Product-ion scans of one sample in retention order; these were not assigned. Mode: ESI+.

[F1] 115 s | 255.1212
peak_mz = [255.120, 99.044, 167.071, 250.019, 127.075, 97.065, 123.081, 237.076, 179.106, 109.065, 68.927]
height = [100.0, 13.4, 12.7, 8.3, 7.5, 7.2, 6.5, 6.3, 6.2, 6.2, 6.1]

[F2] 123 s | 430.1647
peak_mz = [265.155, 312.724, 267.136, 312.757, 95.060, 239.281, 68.029, 72.947, 111.855]
height = [100.0, 14.0, 8.8, 7.1, 6.7, 6.7, 6.2, 6.1, 5.9]

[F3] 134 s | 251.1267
peak_mz = [251.126, 133.101, 93.070, 123.081, 173.096, 95.049, 99.044, 117.070, 233.117, 85.029, 145.101, 169.122, 111.080, 107.086, 91.054, 109.065, 105.070, 163.112, 135.081, 95.086, 222.889, 175.074, 91.889, 84.920]
height = [100.0, 13.8, 10.5, 9.4, 8.9, 8.0, 7.5, 7.3, 7.0, 6.8, 6.8, 6.8, 6.8, 6.4, 6.1, 6.0, 6.0, 5.8, 5.7, 5.6, 5.5, 5.4, 5.2, 5.0]

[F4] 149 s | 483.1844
peak_mz = [483.183, 312.737, 312.768, 303.089, 137.060, 443.130, 123.043, 127.039, 200.051, 249.128, 283.299, 468.727, 99.042, 149.860, 232.852, 186.002, 431.819, 86.096, 79.022, 106.880, 74.026]
height = [100.0, 12.6, 11.6, 9.9, 9.1, 7.4, 7.1, 7.1, 7.1, 6.9, 6.9, 6.5, 6.4, 6.4, 6.3, 6.3, 6.0, 5.7, 5.5, 5.3, 5.2]

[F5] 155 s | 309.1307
peak_mz = [309.133, 99.044, 234.087, 85.029, 125.060, 163.112, 123.081, 119.086, 109.065, 120.081, 151.112, 125.096, 192.102, 93.070, 107.086, 135.080, 173.096, 291.160, 145.101, 165.092, 291.196, 99.080, 97.065, 95.049, 139.076, 151.076, 127.076, 71.049, 167.107, 167.072, 83.050, 187.113, 85.065, 159.117, 231.140, 155.107]
height = [100.0, 19.7, 19.4, 17.5, 16.8, 15.3, 14.8, 13.9, 13.5, 13.4, 12.7, 12.6, 11.8, 11.5, 11.5, 11.4, 11.3, 10.8, 10.5, 10.3, 9.4, 9.3, 8.8, 8.7, 8.6, 8.5, 8.3, 7.9, 7.7, 7.6, 7.5, 7.5, 6.9, 6.9, 6.6, 6.4]

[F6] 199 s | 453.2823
peak_mz = [453.285, 89.060, 133.086, 123.081, 435.812, 161.097, 99.045, 183.102, 87.044, 91.892, 387.654, 133.952, 163.889, 177.089, 95.050, 318.069, 62.989, 58.053]
height = [100.0, 11.5, 10.6, 7.0, 7.0, 6.9, 6.7, 6.7, 6.6, 6.4, 6.3, 6.2, 6.2, 6.1, 5.6, 5.5, 4.5, 4.3]

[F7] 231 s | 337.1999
peak_mz = [337.199, 109.065, 107.086, 99.044, 165.091, 123.081, 153.091, 105.070, 125.096, 95.085, 319.190, 99.080, 109.101, 149.096, 125.060, 163.113, 93.070, 81.070, 209.116, 145.102, 131.087, 186.918, 137.060, 119.085, 166.957, 166.094, 181.122, 85.065, 163.073, 97.065, 121.101]
height = [100.0, 10.3, 10.2, 8.9, 8.7, 8.5, 8.1, 7.6, 7.6, 7.5, 6.9, 6.8, 6.1, 6.0, 5.9, 5.7, 5.6, 5.5, 5.4, 5.4, 5.4, 4.9, 4.6, 4.5, 4.4, 4.3, 4.3, 4.1, 4.0, 3.8, 3.8]

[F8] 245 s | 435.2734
peak_mz = [435.276, 177.055, 209.081, 149.060, 125.096, 109.065, 246.142, 127.075, 93.070, 99.044, 181.087, 167.071, 107.086, 245.138, 109.101, 123.080, 187.039, 153.091, 187.070, 79.054, 139.051, 165.093, 381.987, 163.113, 64.036, 358.831, 163.858, 84.878, 71.049]
height = [100.0, 19.5, 15.1, 12.0, 11.3, 11.1, 10.7, 9.7, 9.4, 8.4, 8.4, 8.2, 8.0, 7.7, 7.6, 7.4, 7.0, 6.8, 6.8, 6.7, 6.7, 6.5, 6.2, 6.1, 6.1, 6.0, 5.8, 5.8, 5.2]

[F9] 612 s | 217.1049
peak_mz = [217.105, 80.948, 90.977, 147.055, 69.080]
height = [100.0, 35.2, 11.2, 2.2, 2.1]

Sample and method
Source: Homo sapiens
Acquired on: Q Exactive
Study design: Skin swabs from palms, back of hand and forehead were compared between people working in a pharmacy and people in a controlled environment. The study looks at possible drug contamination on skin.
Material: skin swab
Project: Pharm vs Control Skin study
Accession: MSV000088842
